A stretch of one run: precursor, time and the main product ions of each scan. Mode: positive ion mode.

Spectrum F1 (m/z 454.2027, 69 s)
235.998:8.2  237.057:8.8  253.923:6.3  254.969:7.4  272.877:5.9  310.019:9.9
310.986:7.0  325.956:11.1  327.043:6.1  327.950:16.1  362.038:28.6  363.059:15.2
364.023:11.6  382.032:6.8  383.019:8.3  410.921:6.1  418.037:32.7  419.063:20.5
435.029:15.9  436.029:100.0  437.076:55.1  438.027:11.0

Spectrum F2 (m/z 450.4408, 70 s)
223.059:48.1  235.867:33.4  240.020:16.2  249.020:98.4  251.022:18.4  253.948:35.1
325.016:16.8  326.022:17.3  341.955:12.2  360.046:23.5  360.992:10.8  361.930:11.5
378.133:18.4  388.998:14.1  404.072:18.6  414.010:52.3  415.062:24.9  415.910:13.7
431.114:19.8  432.057:100.0  433.089:67.2  434.052:55.2

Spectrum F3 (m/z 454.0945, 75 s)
235.987:15.0  237.017:6.3  253.964:9.8  254.917:5.3  325.992:23.1  326.968:7.0
328.026:18.3  343.958:5.6  361.742:8.3  362.020:26.6  362.990:15.1  364.026:5.6
382.052:9.5  383.039:7.7  391.929:5.6  418.078:14.9  419.105:17.2  422.996:9.0
434.083:15.0  435.058:10.8  436.045:100.0  437.028:36.6

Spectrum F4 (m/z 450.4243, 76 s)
223.118:34.4  235.044:18.7  235.986:7.8  237.041:47.0  249.027:100.0  250.004:14.4
251.074:8.3  253.971:9.2  323.956:12.1  325.095:11.4  344.050:8.6  361.101:10.8
361.817:10.6  387.976:9.5  404.015:16.3  414.990:10.1  415.823:8.9  430.956:17.8
431.985:49.7  433.071:35.4  433.441:12.3  434.066:28.3

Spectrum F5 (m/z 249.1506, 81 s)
121.144:7.8  135.047:22.3  150.176:5.6  159.022:21.9  177.928:6.9  186.940:26.4
188.178:9.5  193.082:4.9  201.145:5.0  204.928:18.2  212.959:9.3  216.897:6.6
229.244:27.4  229.991:29.8  231.014:100.0  232.178:16.7  235.841:8.8  236.928:39.8

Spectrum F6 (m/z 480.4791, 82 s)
237.902:4.4  296.900:3.5  297.935:3.6  353.995:4.4  356.018:3.0  378.992:18.4
380.045:5.9  388.012:3.5  408.027:3.2  418.010:4.4  444.017:5.4  444.984:11.0
446.012:5.4  448.041:3.3  450.063:12.1  461.005:7.0  462.015:100.0  463.047:34.4
464.034:8.8

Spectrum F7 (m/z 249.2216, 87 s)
118.986:3.4  120.083:4.1  136.052:11.5  181.051:4.2  187.024:46.1  202.865:8.6
213.053:6.0  213.990:8.7  219.085:5.4  228.998:19.8  229.149:9.7  230.932:100.0
231.990:6.2  246.959:28.6

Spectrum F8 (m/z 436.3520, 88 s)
220.961:3.6  223.057:3.9  235.946:4.3  237.049:7.2  291.832:3.9  307.869:4.6
309.954:55.6  310.978:8.9  311.935:6.9  323.064:4.1  343.976:35.6  345.020:6.2
348.913:4.3  357.692:4.0  361.905:3.6  363.980:4.8  372.966:3.3  375.016:5.7
381.990:3.5  417.022:7.3  418.018:100.0  419.011:46.0

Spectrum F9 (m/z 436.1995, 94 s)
221.017:11.9  235.985:6.1  236.971:6.2  249.067:9.1  310.004:72.1  311.097:10.2
328.961:5.7  331.738:7.7  335.972:9.6  343.999:55.8  345.030:10.0  358.130:7.6
362.983:6.9  372.992:9.5  373.991:7.4  374.993:7.2  381.979:9.3  383.002:5.7
417.010:9.3  418.023:100.0  419.024:46.9  419.997:6.0

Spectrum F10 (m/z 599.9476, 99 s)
359.107:3.0  381.924:4.3  400.096:5.7  417.965:100.0  418.960:26.5  436.115:7.0
438.497:4.3  439.326:3.3  460.558:3.6  464.153:3.0  482.243:10.1  514.866:3.2
537.970:3.1  562.907:4.7  580.818:6.1  581.911:6.2  589.352:3.3

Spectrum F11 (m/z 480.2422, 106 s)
237.909:4.8  253.046:7.6  255.834:4.1  352.970:6.6  353.974:10.8  378.993:38.1
379.997:7.3  390.001:4.2  407.046:4.8  417.141:4.7  418.025:9.4  433.231:4.9
436.042:8.2  444.012:6.0  445.060:17.1  445.959:4.1  461.164:4.7  462.020:100.0
463.054:39.3  463.977:13.5  469.491:4.9  470.915:5.3

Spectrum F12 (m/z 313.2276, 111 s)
107.144:36.5  108.998:41.7  123.065:50.0  147.866:31.2  149.124:55.8  151.111:88.2
153.084:24.5  165.120:54.8  169.022:38.8  179.209:23.1  208.959:26.4  228.084:50.6
249.960:25.9  251.897:24.5  267.053:21.9  269.302:56.7  278.178:48.1  293.085:51.4
293.978:37.8  295.038:58.8  295.937:100.0  303.960:27.9

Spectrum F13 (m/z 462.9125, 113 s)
234.966:6.8  237.108:13.0  238.074:17.1  247.018:6.8  248.974:14.8  279.001:13.4
300.918:4.9  355.969:14.1  371.983:7.1  373.095:5.6  373.970:100.0  399.054:21.0
400.017:25.9  400.398:4.6  418.007:5.0  429.937:8.7  443.046:6.8  444.011:48.4
444.988:44.0  446.035:11.7  448.374:5.0  450.770:4.7

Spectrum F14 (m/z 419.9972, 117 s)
236.019:5.9  236.981:11.7  237.982:5.3  253.956:9.8  254.976:9.3  300.982:4.1
338.088:9.8  340.021:86.5  341.046:23.8  364.076:3.7  366.050:100.0  367.050:29.4
375.953:4.4  383.012:50.4  383.739:4.5  384.068:20.1  384.713:4.2  385.030:4.5
385.741:6.8  401.052:22.7  402.006:5.4  403.011:4.2

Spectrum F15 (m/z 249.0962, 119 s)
124.994:28.6  131.115:24.5  162.173:19.0  165.132:27.2  176.022:14.9  177.147:30.3
183.991:15.6  185.053:14.2  187.084:34.7  189.022:20.6  191.034:100.0  195.084:15.5
205.146:19.3  206.022:38.5  208.927:10.3  211.031:36.1  216.991:13.8  219.051:10.6
228.805:33.9  229.087:33.0  231.125:16.0  235.991:71.0

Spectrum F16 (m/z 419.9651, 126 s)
235.994:12.9  236.973:12.5  238.105:5.9  254.011:7.3  254.929:12.5  338.006:8.6
340.017:93.9  341.044:29.0  364.110:6.9  366.073:100.0  367.071:16.1  374.038:5.6
376.054:8.7  382.124:9.4  383.031:58.3  383.987:22.3  384.901:6.3  385.289:6.4
399.918:17.3  401.005:33.3  401.948:12.2  403.116:5.4

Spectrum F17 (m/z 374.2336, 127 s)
133.014:12.5  148.145:29.7  162.056:14.4  219.931:27.4  224.022:17.1  225.096:13.7
237.956:100.0  238.769:22.6  239.020:14.4  243.212:25.6  256.024:12.6  257.180:46.9
266.743:13.0  312.959:13.7  345.148:12.4  355.065:45.5  355.850:79.2  356.206:17.8
356.946:37.3  357.278:13.1  363.731:14.5  368.909:19.6

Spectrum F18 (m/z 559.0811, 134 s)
273.033:17.8  273.993:3.5  291.013:100.0  292.012:13.5

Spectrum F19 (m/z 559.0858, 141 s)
272.993:20.2  291.004:100.0  292.035:12.4

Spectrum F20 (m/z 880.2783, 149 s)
546.003:5.6  558.012:3.9  563.023:8.9  563.969:3.6  576.000:20.1  576.990:4.3
592.062:6.1  594.001:100.0  594.962:26.9  610.016:3.5  611.975:33.8  612.940:7.5

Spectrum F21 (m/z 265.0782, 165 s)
123.116:3.9  162.974:100.0  180.970:60.6  181.928:3.6  185.012:97.6  186.023:9.9
186.975:6.8  203.005:26.3  221.047:4.0  223.077:7.2  228.946:8.4  245.100:10.9
247.043:29.8

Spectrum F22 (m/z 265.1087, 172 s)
105.022:10.3  141.145:13.1  156.116:10.7  162.990:88.0  163.834:9.8  164.057:13.7
181.040:82.4  185.066:62.8  189.209:22.9  202.935:16.7  203.090:11.0  211.053:10.5
219.147:13.7  223.053:15.0  233.060:23.4  241.972:11.1  244.147:30.8  244.724:12.4
245.254:24.8  245.976:15.9  247.021:100.0  247.235:17.6

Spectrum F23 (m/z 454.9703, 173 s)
230.011:56.7  247.966:52.1  260.713:35.9  263.061:84.7  274.022:36.1  278.210:47.8
324.900:36.8  361.951:37.1  365.991:40.2  368.949:49.8  370.926:54.8  391.035:42.3
401.071:36.8  402.014:36.4  409.307:40.8  423.067:63.6  435.111:100.0  437.050:93.7
438.013:64.5  438.238:49.2  443.522:47.0  454.973:37.8

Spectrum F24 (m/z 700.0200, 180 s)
290.947:34.9  291.200:54.3  430.095:23.7  431.058:100.0  489.149:32.1  500.897:27.8
518.912:38.0  562.898:28.1  570.109:23.3  577.001:35.4  586.339:31.5  592.679:25.5
614.617:32.3  630.022:24.1  636.117:45.1  637.672:26.0  638.001:38.7  652.823:23.4
654.917:34.5  680.182:42.1  681.706:26.6  682.127:50.8

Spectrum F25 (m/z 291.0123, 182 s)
164.990:3.0  205.115:4.9  230.963:7.9  231.985:4.8  246.022:3.0  246.958:3.7
261.039:13.0  263.803:7.9  271.075:4.4  271.338:8.2  272.042:3.5  273.023:100.0
274.084:9.2  287.053:5.0  287.960:7.3

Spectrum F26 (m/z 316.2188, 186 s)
102.063:100.0  109.001:34.4  123.085:58.3  133.074:44.1  140.069:28.8  161.053:39.8
162.958:73.5  194.991:28.9  211.007:58.8  227.072:48.5  241.041:41.0  256.151:36.4
270.160:29.8  279.053:30.6  284.085:53.2  287.710:35.3  288.055:53.9  293.741:30.0
297.759:53.5  298.098:43.7  298.990:31.1  299.203:57.6

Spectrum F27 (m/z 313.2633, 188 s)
133.100:21.4  144.979:26.3  163.061:24.6  177.003:100.0  181.084:19.9  186.990:32.2
187.965:50.7  215.960:25.7  221.241:21.3  236.897:34.6  249.803:31.1  253.897:18.6
255.783:23.5  265.713:27.1  271.900:17.6  275.209:27.7  281.173:49.4  282.058:23.4
291.089:24.0  291.711:22.6  295.097:29.2  296.244:57.3

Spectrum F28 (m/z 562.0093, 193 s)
349.047:3.2  400.996:12.0  467.115:3.8  495.961:4.3  508.089:8.3  510.067:3.2
525.148:5.3  526.084:25.5  527.054:8.5  541.968:5.5  544.060:100.0  545.060:31.2
546.047:3.1

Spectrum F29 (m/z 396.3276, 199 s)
221.026:100.0  222.036:14.1  353.979:4.6  364.976:11.5  378.090:5.5

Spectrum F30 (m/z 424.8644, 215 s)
189.992:6.2  230.966:13.1  243.015:11.4  244.023:8.5  345.021:7.0  355.679:6.8
360.170:4.5  375.405:10.6  377.109:11.8  378.149:4.8  379.004:17.7  381.062:8.8
387.022:13.7  392.150:4.6  393.102:5.1  404.829:8.5  405.229:8.9  406.199:15.2
407.119:37.8  408.054:7.1  409.254:5.5  423.240:100.0

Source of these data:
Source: Fungi
Mass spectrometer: amaZon X
Preparation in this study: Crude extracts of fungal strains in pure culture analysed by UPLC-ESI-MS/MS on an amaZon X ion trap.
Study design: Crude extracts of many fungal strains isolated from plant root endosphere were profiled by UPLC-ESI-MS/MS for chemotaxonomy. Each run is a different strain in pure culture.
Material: crude extract of pure fungal culture
Setting: root endosphere isolate
Method: UPLC-ESI-MS/MS, amaZon X
Data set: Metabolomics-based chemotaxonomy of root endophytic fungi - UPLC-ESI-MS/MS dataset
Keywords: Endophytes, Fungi
Accession: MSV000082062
